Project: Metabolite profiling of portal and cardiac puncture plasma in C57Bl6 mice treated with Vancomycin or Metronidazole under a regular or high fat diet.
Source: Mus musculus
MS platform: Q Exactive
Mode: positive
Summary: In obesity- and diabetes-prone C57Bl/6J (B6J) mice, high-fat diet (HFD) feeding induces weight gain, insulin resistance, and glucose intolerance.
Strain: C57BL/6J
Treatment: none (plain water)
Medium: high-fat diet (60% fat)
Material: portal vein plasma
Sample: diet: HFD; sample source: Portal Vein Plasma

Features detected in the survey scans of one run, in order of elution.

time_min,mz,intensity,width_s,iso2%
7.36,723.534,1.5e6,4,-
7.36,793.536,1.0e6,3,12
7.36,791.521,2.8e5,3,-
7.36,718.543,2.1e5,4,-
7.36,102.127,2.7e6,3,-
7.36,711.534,2.1e6,2,10
7.36,779.521,4.0e5,2,-
7.36,712.036,1.8e5,2,-
7.37,697.519,1.4e6,3,11
7.37,785.406,1.9e5,3,-
7.37,90.972,5.1e5,6,-
7.37,232.114,5.1e5,3,-
7.37,90.971,2.0e5,3,-
7.38,765.505,3.7e5,2,-
7.39,226.931,4.6e5,7,-
7.39,669.366,4.2e5,5,-
7.39,703.860,1.1e6,6,-
7.40,296.941,3.8e5,6,-
7.40,85.648,2.5e5,6,-
7.40,91.979,1.3e6,4,-
7.40,432.915,1.0e6,7,-
7.40,364.928,1.0e6,6,-
7.40,703.358,5.1e5,5,-
7.40,600.878,5.1e5,6,-
7.40,737.352,5.9e5,6,-
7.41,736.850,2.4e6,6,-
7.41,772.848,3.3e5,6,-
7.41,237.073,1.9e5,5,-
7.41,668.864,2.1e6,5,-
7.41,135.002,7.0e5,6,-
7.41,771.345,6.9e5,6,-
7.41,105.042,6.2e5,6,-
7.41,202.179,5.9e5,4,-
7.41,70.540,4.3e5,6,-
7.41,101.003,3.9e5,6,-
7.41,78.094,3.6e5,6,-
7.41,70.539,2.2e5,6,-
7.41,78.092,2.0e5,6,-
7.41,372.043,1.6e5,3,-
7.41,176.065,1.6e5,2,-
7.42,132.002,1.7e6,7,-
7.42,199.989,3.3e5,5,-
7.43,236.070,1.5e6,7,-
7.43,635.372,2.5e5,3,-
7.43,277.096,2.4e5,6,-
7.44,270.976,2.6e5,3,-
7.44,157.083,2.5e5,4,-
7.44,363.927,2.8e6,6,-
7.44,185.114,3.8e5,7,-
7.44,608.461,2.1e5,5,-
7.44,160.021,1.8e5,5,-
7.44,771.846,1.1e6,6,-
7.44,568.889,5.5e5,6,-
7.44,92.980,5.4e5,7,-
7.44,630.441,5.3e5,5,-
7.44,304.057,2.4e5,5,-
7.45,698.427,1.8e5,2,-
7.46,261.129,2.7e5,6,-
7.47,102.127,2.2e6,6,-
7.47,305.155,1.9e5,3,-
7.48,299.104,2.9e5,2,-
7.48,217.103,6.8e5,5,-
7.48,628.426,2.4e5,2,-
7.48,780.544,1.9e5,2,-
7.49,118.122,3.1e5,4,-
7.49,242.924,2.7e5,5,-
7.49,145.108,1.2e6,3,-
7.49,173.077,6.8e5,6,-
7.49,216.921,2.0e5,4,-
7.50,222.078,2.7e5,3,-
7.50,606.445,1.9e5,3,-
7.52,80.130,1.0e6,1,-
7.52,230.036,1.6e6,3,-
7.52,366.010,6.6e5,3,-
7.52,433.997,6.2e5,3,-
7.52,501.984,5.1e5,3,-
7.52,569.971,2.1e5,3,-
7.52,703.568,2.0e5,7,-
7.52,423.734,1.8e5,4,-
7.52,261.142,4.5e5,3,-
7.52,142.085,2.7e5,7,-
7.52,505.070,2.5e5,3,-
7.52,379.246,2.0e5,4,-
7.52,573.056,1.9e5,2,-
7.52,283.124,1.8e5,3,-
7.52,100.111,1.7e5,5,-
7.53,369.095,1.2e6,3,-
7.53,421.256,9.7e5,4,-
7.53,580.429,9.6e5,3,7
7.53,602.411,4.9e5,3,-
7.53,222.147,3.5e5,3,-
7.53,437.083,2.6e5,2,-
7.53,178.992,1.7e5,10,-
7.53,670.397,1.6e5,3,-
7.53,80.130,2.9e6,1,-
7.53,301.109,9.1e5,2,-
7.53,786.593,2.7e5,8,-
7.53,440.169,2.6e5,2,-
7.53,178.023,1.9e5,3,-
7.54,119.089,2.4e6,3,-
